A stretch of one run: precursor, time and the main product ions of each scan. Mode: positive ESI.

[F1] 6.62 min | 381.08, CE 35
mz=311.97 int=100
mz=313.04 int=13
mz=314.08 int=13

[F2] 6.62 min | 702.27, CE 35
mz=342.89 int=100
mz=360.04 int=98
mz=522.49 int=46
mz=354.19 int=41
mz=306.00 int=27
mz=504.46 int=26
mz=508.86 int=26
mz=520.32 int=18
mz=375.62 int=18
mz=571.04 int=15
mz=520.93 int=13
mz=396.90 int=12
mz=438.93 int=12
mz=360.79 int=10
mz=286.24 int=7
mz=378.90 int=6
mz=324.36 int=5
mz=500.27 int=5

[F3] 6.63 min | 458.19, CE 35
mz=362.23 int=100
mz=411.17 int=7
mz=425.80 int=7
mz=281.16 int=5
mz=309.13 int=4
mz=279.91 int=4
mz=342.46 int=4
mz=423.41 int=4

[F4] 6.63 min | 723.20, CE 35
mz=381.21 int=100
mz=362.11 int=6

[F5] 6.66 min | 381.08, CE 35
mz=311.99 int=100
mz=312.95 int=15
mz=313.97 int=12

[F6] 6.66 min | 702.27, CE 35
mz=360.03 int=100
mz=375.30 int=46
mz=516.13 int=42
mz=509.04 int=36
mz=510.06 int=24
mz=511.13 int=23
mz=342.89 int=22
mz=455.27 int=21
mz=570.63 int=17
mz=475.28 int=14
mz=342.05 int=13
mz=504.66 int=10
mz=473.04 int=9
mz=359.39 int=8
mz=531.25 int=8
mz=324.49 int=8

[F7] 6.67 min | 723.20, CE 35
mz=381.06 int=100
mz=561.00 int=15
mz=553.46 int=8
mz=423.11 int=5

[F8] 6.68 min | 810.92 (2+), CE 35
mz=736.36 int=100
mz=737.06 int=90
mz=679.82 int=59
mz=680.55 int=40
mz=666.19 int=38
mz=1164.58 int=32
mz=1165.66 int=21
mz=722.42 int=20
mz=787.88 int=19
mz=793.46 int=15
mz=1221.67 int=13
mz=788.70 int=13
mz=723.17 int=12
mz=727.72 int=10
mz=1166.66 int=10
mz=1066.48 int=9
mz=1065.50 int=9
mz=1222.65 int=7
mz=994.33 int=7
mz=737.96 int=6
mz=995.47 int=5
mz=667.16 int=4
mz=681.48 int=4

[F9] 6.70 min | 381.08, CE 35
mz=311.92 int=100
mz=313.02 int=14
mz=314.13 int=10

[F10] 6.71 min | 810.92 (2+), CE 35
mz=736.58 int=100
mz=680.59 int=51
mz=679.78 int=32
mz=737.44 int=23
mz=1164.69 int=20
mz=722.65 int=17
mz=788.27 int=17
mz=1165.59 int=17
mz=665.90 int=15
mz=793.23 int=14
mz=1221.67 int=13
mz=666.80 int=8
mz=1066.47 int=8
mz=1065.47 int=7
mz=727.64 int=7
mz=1222.43 int=5
mz=1166.56 int=5
mz=994.42 int=4
mz=738.05 int=4

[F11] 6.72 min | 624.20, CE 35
mz=607.56 int=100
mz=413.42 int=72
mz=298.95 int=70
mz=456.91 int=64
mz=308.95 int=62
mz=440.75 int=48
mz=606.92 int=46
mz=474.99 int=30
mz=588.86 int=25
mz=281.13 int=23
mz=395.31 int=21
mz=404.95 int=20
mz=431.07 int=20
mz=593.35 int=17
mz=456.24 int=14
mz=608.61 int=9
mz=475.73 int=8
mz=441.44 int=8
mz=474.22 int=8
mz=411.22 int=8
mz=195.10 int=8
mz=381.22 int=7
mz=290.29 int=6
mz=387.13 int=5
mz=273.08 int=5
mz=422.82 int=5
mz=294.18 int=5
mz=439.19 int=4
mz=573.58 int=4
mz=414.44 int=4
mz=591.27 int=4
mz=354.33 int=4
mz=457.99 int=4

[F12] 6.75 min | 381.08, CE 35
mz=312.02 int=100
mz=313.06 int=15
mz=314.09 int=11

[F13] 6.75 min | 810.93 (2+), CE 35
mz=736.58 int=100
mz=680.09 int=62
mz=1164.57 int=20
mz=722.72 int=18
mz=788.10 int=16
mz=737.56 int=15
mz=1165.56 int=13
mz=1221.56 int=11
mz=665.84 int=11
mz=680.92 int=10
mz=1222.64 int=9
mz=666.64 int=9
mz=793.30 int=6
mz=728.04 int=5
mz=1065.51 int=5
mz=994.54 int=5
mz=1066.51 int=4
mz=794.06 int=4

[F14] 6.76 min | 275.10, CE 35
mz=138.11 int=100
mz=152.09 int=42
mz=231.12 int=9
mz=139.17 int=7
mz=94.13 int=7

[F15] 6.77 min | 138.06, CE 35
mz=81.17 int=100
mz=120.20 int=90
mz=137.97 int=84
mz=122.31 int=58
mz=94.06 int=58
mz=121.14 int=44
mz=82.14 int=25
mz=99.01 int=21
mz=92.18 int=16
mz=79.12 int=14
mz=95.29 int=8

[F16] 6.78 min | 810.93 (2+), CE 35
mz=736.64 int=100
mz=679.85 int=37
mz=680.59 int=35
mz=722.72 int=22
mz=788.19 int=20
mz=666.09 int=16
mz=1164.62 int=16
mz=737.57 int=14
mz=1165.62 int=10
mz=1221.59 int=8
mz=1065.67 int=7
mz=1222.59 int=7
mz=789.03 int=7
mz=793.51 int=6
mz=792.82 int=5
mz=994.49 int=4
mz=681.48 int=4
mz=1166.56 int=4

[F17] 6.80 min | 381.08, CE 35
mz=311.96 int=100
mz=313.00 int=14
mz=314.06 int=11

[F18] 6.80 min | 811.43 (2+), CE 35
mz=736.69 int=100
mz=680.10 int=54
mz=1164.63 int=19
mz=737.66 int=19
mz=788.19 int=16
mz=722.64 int=14
mz=681.11 int=12
mz=1165.61 int=9
mz=665.77 int=8
mz=666.54 int=7
mz=1065.63 int=7
mz=793.34 int=7
mz=727.80 int=7
mz=1221.69 int=7
mz=1222.65 int=6
mz=794.17 int=4
mz=1166.59 int=4
mz=994.52 int=4

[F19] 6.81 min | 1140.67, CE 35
mz=1081.61 int=100
mz=1082.71 int=52
mz=1121.72 int=43
mz=1122.71 int=21
mz=1083.61 int=20
mz=1123.63 int=8
mz=1084.71 int=4

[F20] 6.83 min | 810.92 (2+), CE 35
mz=736.68 int=100
mz=679.88 int=40
mz=680.52 int=32
mz=666.12 int=21
mz=737.57 int=19
mz=1164.57 int=18
mz=722.76 int=16
mz=1165.52 int=15
mz=788.08 int=13
mz=1221.60 int=9
mz=1065.52 int=6
mz=793.61 int=6
mz=1222.61 int=6
mz=727.75 int=6
mz=788.83 int=5
mz=994.50 int=5
mz=1066.51 int=5
mz=1166.70 int=4
mz=681.56 int=4

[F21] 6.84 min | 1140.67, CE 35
mz=1081.66 int=100
mz=1082.65 int=54
mz=1121.70 int=35
mz=1122.68 int=26
mz=1083.63 int=23
mz=1123.67 int=8
mz=1084.80 int=8
mz=1010.57 int=5

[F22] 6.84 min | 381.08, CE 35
mz=311.99 int=100
mz=313.03 int=14
mz=314.04 int=10

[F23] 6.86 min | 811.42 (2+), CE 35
mz=736.59 int=100
mz=680.06 int=59
mz=666.16 int=22
mz=737.64 int=21
mz=1164.54 int=19
mz=681.08 int=13
mz=788.11 int=13
mz=722.66 int=12
mz=1165.51 int=11
mz=1065.59 int=9
mz=1221.62 int=6
mz=1222.64 int=6
mz=793.62 int=5
mz=789.03 int=5
mz=727.79 int=5
mz=1066.53 int=4

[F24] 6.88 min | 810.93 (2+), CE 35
mz=736.66 int=100
mz=680.12 int=61
mz=788.10 int=14
mz=737.53 int=14
mz=1164.53 int=14
mz=722.92 int=11
mz=681.05 int=10
mz=1165.58 int=9
mz=665.86 int=9
mz=793.26 int=9
mz=666.53 int=9
mz=1065.51 int=8
mz=1066.50 int=7
mz=1221.62 int=6
mz=722.28 int=6
mz=994.48 int=5
mz=727.69 int=5
mz=1222.83 int=5
mz=728.48 int=4

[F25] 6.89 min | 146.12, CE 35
mz=87.03 int=100
mz=60.03 int=20

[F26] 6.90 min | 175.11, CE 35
mz=112.04 int=100
mz=158.13 int=65
mz=129.07 int=64
mz=128.12 int=37
mz=157.09 int=31
mz=140.07 int=16
mz=130.06 int=7
mz=113.10 int=6
mz=159.17 int=5
mz=90.05 int=5
mz=116.16 int=5
mz=70.11 int=4
mz=156.08 int=4
mz=114.12 int=4

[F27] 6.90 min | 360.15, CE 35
mz=325.22 int=100
mz=324.45 int=97
mz=270.23 int=86
mz=342.21 int=77
mz=342.99 int=74
mz=341.12 int=71
mz=350.65 int=56
mz=227.28 int=40
mz=246.20 int=36
mz=213.19 int=27
mz=245.25 int=27
mz=244.30 int=24
mz=136.23 int=23
mz=147.12 int=21
mz=351.42 int=21
mz=272.02 int=20
mz=185.09 int=18
mz=198.13 int=18
mz=306.73 int=18
mz=326.26 int=15
mz=352.10 int=14
mz=130.04 int=13
mz=180.14 int=13
mz=288.90 int=13
mz=316.41 int=13
mz=295.26 int=12
mz=229.05 int=12
mz=321.44 int=11
mz=337.07 int=10
mz=171.14 int=10
mz=175.77 int=9
mz=200.07 int=9
mz=294.08 int=9
mz=303.64 int=8
mz=215.31 int=8
mz=126.13 int=8

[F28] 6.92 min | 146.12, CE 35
mz=87.00 int=100
mz=60.06 int=21
mz=88.05 int=5

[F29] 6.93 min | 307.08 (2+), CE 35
mz=355.22 int=100
mz=130.09 int=90
mz=298.63 int=84
mz=484.14 int=56
mz=275.55 int=48
mz=242.76 int=30
mz=269.65 int=23
mz=299.40 int=23
mz=276.42 int=17
mz=409.21 int=15
mz=356.21 int=12
mz=485.22 int=11
mz=538.17 int=10
mz=270.29 int=7
mz=381.05 int=7
mz=357.09 int=5
mz=178.96 int=5

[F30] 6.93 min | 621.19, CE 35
mz=322.93 int=100
mz=603.01 int=79
mz=299.08 int=76
mz=454.89 int=68
mz=281.16 int=67
mz=488.98 int=30
mz=404.64 int=28
mz=298.32 int=28
mz=431.07 int=24
mz=587.07 int=24
mz=268.93 int=23
mz=265.05 int=23
mz=482.68 int=22
mz=426.42 int=22
mz=254.95 int=22
mz=554.60 int=21
mz=427.29 int=20
mz=229.13 int=20
mz=436.17 int=19
mz=437.09 int=18
mz=376.25 int=17
mz=486.58 int=17
mz=564.84 int=17
mz=466.03 int=15
mz=601.51 int=15
mz=604.43 int=14
mz=360.64 int=14
mz=419.19 int=14
mz=573.12 int=13
mz=459.97 int=13
mz=471.27 int=13
mz=531.46 int=13
mz=324.80 int=13
mz=371.73 int=13
mz=397.16 int=13
mz=454.18 int=11

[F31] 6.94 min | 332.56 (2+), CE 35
mz=123.06 int=100
mz=541.99 int=99
mz=524.08 int=60
mz=314.18 int=51
mz=542.97 int=16
mz=315.23 int=10
mz=525.07 int=10
mz=136.13 int=8
mz=124.17 int=7
mz=232.12 int=6
mz=152.15 int=5

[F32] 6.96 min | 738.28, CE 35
mz=323.02 int=100
mz=255.09 int=77
mz=281.10 int=59
mz=572.29 int=44
mz=298.99 int=32
mz=470.95 int=17
mz=273.01 int=17
mz=338.91 int=12
mz=287.21 int=10
mz=233.15 int=10
mz=683.83 int=10
mz=265.06 int=9
mz=380.32 int=9
mz=231.16 int=9
mz=536.16 int=8
mz=672.70 int=8
mz=269.02 int=8
mz=227.25 int=8
mz=499.41 int=7
mz=256.21 int=7
mz=236.98 int=6
mz=229.17 int=6
mz=244.93 int=6
mz=553.97 int=6
mz=320.94 int=5
mz=591.31 int=5
mz=691.30 int=5
mz=545.18 int=5
mz=417.18 int=5
mz=211.10 int=5
mz=263.22 int=5
mz=452.88 int=5
mz=650.32 int=4

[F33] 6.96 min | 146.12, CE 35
mz=86.97 int=100
mz=60.10 int=20
mz=130.08 int=4
mz=88.12 int=4

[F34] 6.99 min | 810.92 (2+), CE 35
mz=736.66 int=100
mz=680.09 int=55
mz=1164.53 int=22
mz=737.54 int=19
mz=666.11 int=15
mz=788.07 int=12
mz=722.60 int=12
mz=681.13 int=12
mz=1065.50 int=8
mz=1165.65 int=8
mz=1221.56 int=8
mz=793.41 int=7
mz=1222.49 int=6
mz=994.46 int=5
mz=727.62 int=5
mz=728.64 int=5
mz=1066.52 int=4

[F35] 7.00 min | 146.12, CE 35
mz=87.00 int=100
mz=60.06 int=19
mz=130.02 int=6

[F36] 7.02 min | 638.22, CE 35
mz=299.03 int=100
mz=322.82 int=92
mz=488.54 int=56
mz=281.04 int=36
mz=470.25 int=35
mz=412.96 int=34
mz=431.02 int=27
mz=602.92 int=26
mz=470.98 int=24
mz=620.57 int=19
mz=621.66 int=18
mz=274.53 int=17
mz=445.23 int=14
mz=558.05 int=14
mz=454.07 int=13
mz=565.22 int=12
mz=513.70 int=12
mz=323.89 int=11
mz=611.79 int=10
mz=436.80 int=10
mz=607.52 int=10
mz=454.97 int=10
mz=281.98 int=9
mz=267.60 int=9
mz=592.14 int=8
mz=398.48 int=7
mz=245.20 int=7
mz=370.79 int=7
mz=233.04 int=7
mz=418.52 int=7
mz=434.10 int=6
mz=211.34 int=6
mz=582.67 int=6
mz=286.20 int=6
mz=338.82 int=6
mz=364.10 int=6

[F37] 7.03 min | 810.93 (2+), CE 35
mz=736.60 int=100
mz=680.11 int=54
mz=737.58 int=24
mz=722.70 int=22
mz=1164.52 int=18
mz=666.05 int=17
mz=788.15 int=15
mz=681.02 int=13
mz=1165.52 int=12
mz=1065.54 int=10
mz=1221.58 int=9
mz=793.28 int=8
mz=1222.68 int=6
mz=728.00 int=6
mz=1066.59 int=5
mz=794.01 int=4
mz=1166.67 int=4

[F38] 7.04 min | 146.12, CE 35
mz=87.00 int=100
mz=60.04 int=19
mz=129.96 int=15
mz=127.09 int=7
mz=88.11 int=5

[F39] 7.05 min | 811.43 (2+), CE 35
mz=736.60 int=100
mz=680.12 int=52
mz=737.48 int=19
mz=788.11 int=15
mz=666.04 int=15
mz=1164.60 int=14
mz=1165.56 int=13
mz=722.56 int=12
mz=681.12 int=10
mz=1221.56 int=9
mz=793.25 int=8
mz=789.15 int=7
mz=1065.49 int=7
mz=738.12 int=5
mz=794.01 int=5
mz=723.49 int=5
mz=1222.66 int=5
mz=1166.65 int=4
mz=1066.54 int=4

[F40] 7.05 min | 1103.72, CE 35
mz=665.34 int=100
mz=1043.47 int=46
mz=666.33 int=43
mz=647.40 int=24
mz=1044.56 int=22
mz=486.33 int=19
mz=485.29 int=18
mz=1083.55 int=18
mz=339.29 int=16
mz=892.51 int=16
mz=1084.65 int=14
mz=648.41 int=12
mz=834.65 int=8
mz=667.28 int=8
mz=745.33 int=8
mz=607.51 int=7
mz=487.30 int=6
mz=859.48 int=6
mz=1085.65 int=6
mz=504.31 int=6
mz=391.30 int=5
mz=632.34 int=5
mz=608.36 int=5
mz=875.40 int=5
mz=388.40 int=4
mz=1045.61 int=4

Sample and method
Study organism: Solanum melongena
Mass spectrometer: LTQ-FT (Thermo Fisher Scientific)
This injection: cultivar: Senryounigou; organism: Solanum melongena; tissue: flesh of fruit
Dataset: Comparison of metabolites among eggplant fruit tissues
